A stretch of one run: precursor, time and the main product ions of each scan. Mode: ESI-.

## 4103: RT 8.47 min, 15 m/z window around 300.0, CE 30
# LOW [up to 4%]
183.0, 220.9
# MID [4 to 15%]
62.0, 297.2
# HIGH [15 to 50%]
119.0
# TOP [over 50%]
147.0, 175.0

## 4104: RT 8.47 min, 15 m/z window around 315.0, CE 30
# MID [4 to 15%]
57.0, 62.0, 87.0, 97.0, 99.0, 119.0, 133.0, 151.0, 151.0, 161.0, 175.0, 178.9, 181.0, 184.0, 199.2, 204.9, 209.0, 220.9, 222.9, 234.9, 253.0, 280.9, 311.0, 313.2
# HIGH [15 to 50%]
147.0, 312.2
# TOP [over 50%]
183.0, 311.2

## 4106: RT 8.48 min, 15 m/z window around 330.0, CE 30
# MID [4 to 15%]
57.0, 87.0, 103.0, 117.0, 131.0, 133.0, 147.0, 181.0, 184.0, 189.0, 191.0, 223.0, 262.9, 267.0, 281.0, 290.9, 294.9, 309.0, 311.3, 327.2, 328.3, 329.3
# HIGH [15 to 50%]
69.0, 167.0, 326.2
# TOP [over 50%]
183.0, 325.2, 327.3

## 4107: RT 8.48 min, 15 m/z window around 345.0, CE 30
# MID [4 to 15%]
57.0, 87.0, 89.0, 161.0, 175.0, 181.0, 189.0, 203.0, 217.0, 266.9, 275.0, 296.9, 323.0, 324.9, 339.3, 344.3
# HIGH [15 to 50%]
103.0, 117.0, 131.0, 133.0, 147.0, 175.0, 220.9, 310.9, 340.2, 343.3
# TOP [over 50%]
183.0, 339.2

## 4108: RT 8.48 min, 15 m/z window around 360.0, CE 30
# MID [4 to 15%]
75.0, 119.0, 205.0, 238.9, 324.9
# HIGH [15 to 50%]
103.0, 133.0, 151.0, 159.0, 181.0, 181.0, 195.0, 220.9, 222.9, 234.9, 253.0, 262.9, 266.9, 281.0, 290.9, 296.9, 310.9, 311.0
# TOP [over 50%]
131.0, 147.0, 175.0, 209.0, 339.0

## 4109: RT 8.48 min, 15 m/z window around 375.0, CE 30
# MID [4 to 15%]
87.0, 203.0, 218.0, 234.9, 255.2, 259.0, 260.9, 278.9
# HIGH [15 to 50%]
117.0, 119.0, 133.0, 159.0, 161.0, 189.0, 191.0, 205.0, 217.0, 219.0, 220.9, 232.9, 233.0, 245.0, 313.2, 341.2
# TOP [over 50%]
103.0, 131.0, 147.0, 175.0

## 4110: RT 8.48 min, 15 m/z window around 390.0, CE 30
# MID [4 to 15%]
57.0, 87.0, 89.0, 105.0, 119.0, 132.0, 164.9, 205.0, 219.0, 234.9, 247.0, 248.9, 259.0, 260.9, 275.0, 283.3, 369.3
# HIGH [15 to 50%]
117.0, 133.0, 161.0, 232.9, 233.0, 341.3
# TOP [over 50%]
103.0, 131.0, 147.0, 159.0, 175.0

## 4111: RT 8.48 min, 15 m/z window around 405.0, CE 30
# LOW [up to 4%]
231.0, 234.9, 247.0, 276.0, 334.9
# MID [4 to 15%]
87.0, 105.0, 117.0, 119.0, 132.0, 160.0, 164.9, 219.0, 220.9, 232.9, 248.9, 276.9, 278.9, 404.9
# HIGH [15 to 50%]
103.0, 133.0, 159.0, 161.0, 275.0, 288.9
# TOP [over 50%]
131.0, 147.0, 175.0

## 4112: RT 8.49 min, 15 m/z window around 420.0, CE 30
# LOW [up to 4%]
57.0, 87.0, 103.0, 109.0, 132.0, 148.0, 151.0, 176.0, 234.9, 248.9, 278.9, 334.9, 388.3, 389.3, 420.3
# MID [4 to 15%]
119.0, 133.0, 159.0, 161.0, 220.9, 276.9, 288.9, 304.9, 387.3, 419.3
# HIGH [15 to 50%]
131.0
# TOP [over 50%]
147.0, 175.0

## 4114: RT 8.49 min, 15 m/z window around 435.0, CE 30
# LOW [up to 4%]
59.0, 83.0, 87.0, 151.0, 161.0, 176.0, 234.9, 237.0, 248.9, 253.0, 266.9, 311.0, 325.2, 356.9, 394.9, 403.3, 434.9, 434.9
# MID [4 to 15%]
57.0, 103.0, 119.0, 131.0, 220.9, 322.9, 350.9
# HIGH [15 to 50%]
304.9
# TOP [over 50%]
147.0, 175.0

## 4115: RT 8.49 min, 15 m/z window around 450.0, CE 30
# HIGH [15 to 50%]
57.0, 62.0, 83.0, 87.0, 97.1, 103.0, 117.0, 119.0, 133.0, 159.0, 161.0, 189.0, 236.9, 238.9, 247.0, 253.0, 259.0, 264.9, 275.0, 278.9, 311.0, 339.0, 374.9, 380.9
# TOP [over 50%]
131.0, 147.0, 175.0, 234.9

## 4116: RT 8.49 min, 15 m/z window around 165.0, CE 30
# LOW [up to 4%]
71.0, 88.0, 89.0, 159.0
# MID [4 to 15%]
87.0, 104.0, 115.0, 119.0, 147.0
# HIGH [15 to 50%]
105.0, 132.0, 133.0
# TOP [over 50%]
69.0, 103.0, 131.0

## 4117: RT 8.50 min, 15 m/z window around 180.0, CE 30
# LOW [up to 4%]
62.0, 151.0, 169.0
# MID [4 to 15%]
175.0
# TOP [over 50%]
119.0, 147.0

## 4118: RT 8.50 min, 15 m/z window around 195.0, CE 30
# MID [4 to 15%]
57.0, 87.0, 103.0, 103.0, 109.0, 123.0, 134.0, 135.0, 135.0, 152.0, 153.0, 153.0, 163.0, 163.0, 167.0, 169.0, 170.0, 178.9, 182.0, 187.0
# HIGH [15 to 50%]
62.0, 154.9, 161.0, 181.0, 183.0
# TOP [over 50%]
133.0, 151.0, 169.0

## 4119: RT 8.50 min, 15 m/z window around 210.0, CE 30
# LOW [up to 4%]
167.0, 190.0
# MID [4 to 15%]
57.0, 103.0, 117.0, 119.0, 131.0, 133.0, 153.0, 161.0, 170.0, 171.0, 175.0, 182.0, 184.0, 185.0, 189.0, 191.0, 197.0, 201.0, 207.0, 207.1
# HIGH [15 to 50%]
144.0, 181.0, 198.0, 204.0
# TOP [over 50%]
169.0, 183.0

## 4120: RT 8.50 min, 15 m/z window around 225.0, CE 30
# MID [4 to 15%]
69.0, 103.0, 113.0, 119.0, 135.0, 137.0, 147.0, 151.0, 159.0, 161.0, 169.0, 175.0, 177.0, 182.0, 183.0, 189.0, 198.0, 223.0
# HIGH [15 to 50%]
131.0, 133.0, 149.0, 153.0, 167.0, 196.0, 197.0
# TOP [over 50%]
181.0, 195.0, 197.0

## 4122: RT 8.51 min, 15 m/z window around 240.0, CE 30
# MID [4 to 15%]
152.0, 153.0, 163.0, 175.0, 175.0, 182.0, 183.0, 189.0, 191.0, 196.9, 211.0, 217.0, 219.0, 237.0
# HIGH [15 to 50%]
89.0, 103.0, 117.0, 131.0, 133.0, 147.0, 189.0, 203.0, 210.0, 211.0, 217.0
# TOP [over 50%]
151.0, 181.0, 209.0

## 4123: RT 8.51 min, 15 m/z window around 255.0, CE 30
# MID [4 to 15%]
89.0, 93.0, 104.0, 105.0, 118.0, 119.0, 121.0, 123.0, 132.0, 133.0, 145.0, 148.9, 161.0, 175.0, 191.0, 205.0, 216.0, 217.0, 233.0
# HIGH [15 to 50%]
159.0, 189.0, 203.0, 215.0, 231.0, 255.2
# TOP [over 50%]
103.0, 117.0, 131.0

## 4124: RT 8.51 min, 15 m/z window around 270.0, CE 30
# LOW [up to 4%]
87.0, 97.0, 123.0, 148.9, 219.0, 220.9, 231.0, 234.9, 248.9, 265.1
# MID [4 to 15%]
62.0, 104.0, 105.0, 115.0, 117.0, 119.0, 121.0, 132.0, 148.0, 160.0, 161.0, 175.0, 247.0
# HIGH [15 to 50%]
103.0, 133.0, 147.0
# TOP [over 50%]
131.0, 159.0

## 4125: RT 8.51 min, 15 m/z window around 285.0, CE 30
# LOW [up to 4%]
148.0, 176.0, 220.9, 254.0, 281.2
# MID [4 to 15%]
62.0, 69.0, 81.0, 103.0, 105.0, 115.0, 132.0, 160.0, 161.0, 167.0, 225.0, 248.9, 276.9, 281.0, 284.3
# HIGH [15 to 50%]
119.0, 133.0, 159.0, 253.0, 283.3
# TOP [over 50%]
131.0, 147.0, 175.0

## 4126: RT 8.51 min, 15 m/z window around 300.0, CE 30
# LOW [up to 4%]
62.0, 133.0, 148.0, 176.0, 220.9
# MID [4 to 15%]
297.2
# HIGH [15 to 50%]
119.0
# TOP [over 50%]
147.0, 175.0

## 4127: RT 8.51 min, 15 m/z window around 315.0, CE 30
# MID [4 to 15%]
57.0, 62.0, 87.0, 97.0, 99.0, 119.0, 133.0, 151.0, 151.0, 161.0, 178.9, 181.0, 184.0, 204.9, 209.0, 220.9, 234.9, 235.9, 247.0, 253.0, 281.0, 311.0, 313.2
# HIGH [15 to 50%]
147.0, 175.0, 312.2
# TOP [over 50%]
183.0, 311.2

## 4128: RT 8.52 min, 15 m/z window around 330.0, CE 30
# LOW [up to 4%]
170.0, 195.0, 325.3
# MID [4 to 15%]
57.0, 87.0, 97.0, 103.0, 117.0, 131.0, 133.0, 147.0, 181.0, 184.0, 197.0, 216.0, 262.9, 281.0, 294.9, 309.0, 311.3, 327.2, 328.3
# HIGH [15 to 50%]
69.0, 167.0, 326.2, 327.3
# TOP [over 50%]
183.0, 325.2

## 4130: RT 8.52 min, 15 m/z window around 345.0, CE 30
# MID [4 to 15%]
57.0, 87.0, 161.0, 175.0, 195.0, 203.0, 209.0, 238.9, 248.9, 282.9, 296.9, 311.3, 323.0, 324.9
# HIGH [15 to 50%]
103.0, 117.0, 131.0, 133.0, 147.0, 175.0, 189.0, 220.9, 266.9, 310.9, 340.2, 343.3
# TOP [over 50%]
183.0, 339.2

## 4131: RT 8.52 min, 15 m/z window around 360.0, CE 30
# HIGH [15 to 50%]
87.0, 103.0, 117.0, 119.0, 151.0, 159.0, 161.0, 175.0, 181.0, 195.0, 220.9, 238.9, 253.0, 266.9, 281.0, 288.9, 296.9, 310.9, 311.0, 324.9, 352.9
# TOP [over 50%]
131.0, 133.0, 147.0, 175.0, 209.0, 234.9, 339.0

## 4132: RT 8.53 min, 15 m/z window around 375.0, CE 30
# MID [4 to 15%]
205.0, 220.9, 231.0, 233.0, 234.9, 245.0, 259.0, 260.9, 313.2
# HIGH [15 to 50%]
117.0, 119.0, 133.0, 159.0, 161.0, 189.0, 191.0, 203.0, 217.0, 219.0, 232.9, 255.2, 278.9, 334.9, 341.2
# TOP [over 50%]
103.0, 131.0, 147.0, 175.0

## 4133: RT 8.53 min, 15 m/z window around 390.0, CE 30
# MID [4 to 15%]
57.0, 105.0, 119.0, 132.0, 164.9, 191.0, 205.0, 220.9, 234.9, 247.0, 248.9, 259.0, 260.9, 273.0, 341.3, 369.3
# HIGH [15 to 50%]
103.0, 117.0, 133.0, 159.0, 161.0, 219.0, 232.9, 233.0, 275.0
# TOP [over 50%]
131.0, 147.0, 175.0

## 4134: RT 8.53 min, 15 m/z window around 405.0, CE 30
# LOW [up to 4%]
176.0, 206.9, 232.9, 289.9
# MID [4 to 15%]
57.0, 105.0, 117.0, 119.0, 132.0, 145.0, 160.0, 164.9, 219.0, 220.9, 231.0, 247.0, 248.9, 276.9, 290.9
# HIGH [15 to 50%]
103.0, 133.0, 159.0, 161.0, 275.0, 288.9
# TOP [over 50%]
131.0, 147.0, 175.0

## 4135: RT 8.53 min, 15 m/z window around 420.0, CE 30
# LOW [up to 4%]
57.0, 103.0, 132.0, 176.0, 220.9, 266.9, 306.9, 311.2, 334.9, 388.3, 406.9, 418.9, 420.3
# MID [4 to 15%]
119.0, 133.0, 159.0, 161.0, 248.9, 276.9, 288.9, 304.9, 387.3, 419.3
# HIGH [15 to 50%]
131.0
# TOP [over 50%]
147.0, 175.0

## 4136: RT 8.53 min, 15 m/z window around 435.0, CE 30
# LOW [up to 4%]
59.0, 87.0, 97.1, 103.0, 159.0, 176.0, 234.9, 237.0, 266.9, 294.9, 338.9, 340.9, 356.9, 394.9, 403.3, 434.9, 434.9
# MID [4 to 15%]
57.0, 119.0, 131.0, 220.9, 304.9, 322.9, 325.2, 350.9, 366.9
# TOP [over 50%]
147.0, 175.0

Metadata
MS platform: Thermo Q Exactive Orbitrap
Run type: standard
Method: negative ion mode, C18 reversed phase
Material: small molecule standard mixes
Sample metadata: sample source: standards (STD); pulldowngroup: standards
Project: The native small molecule interaction landscape of transcription factors and essential enzymes in E. coli
Repository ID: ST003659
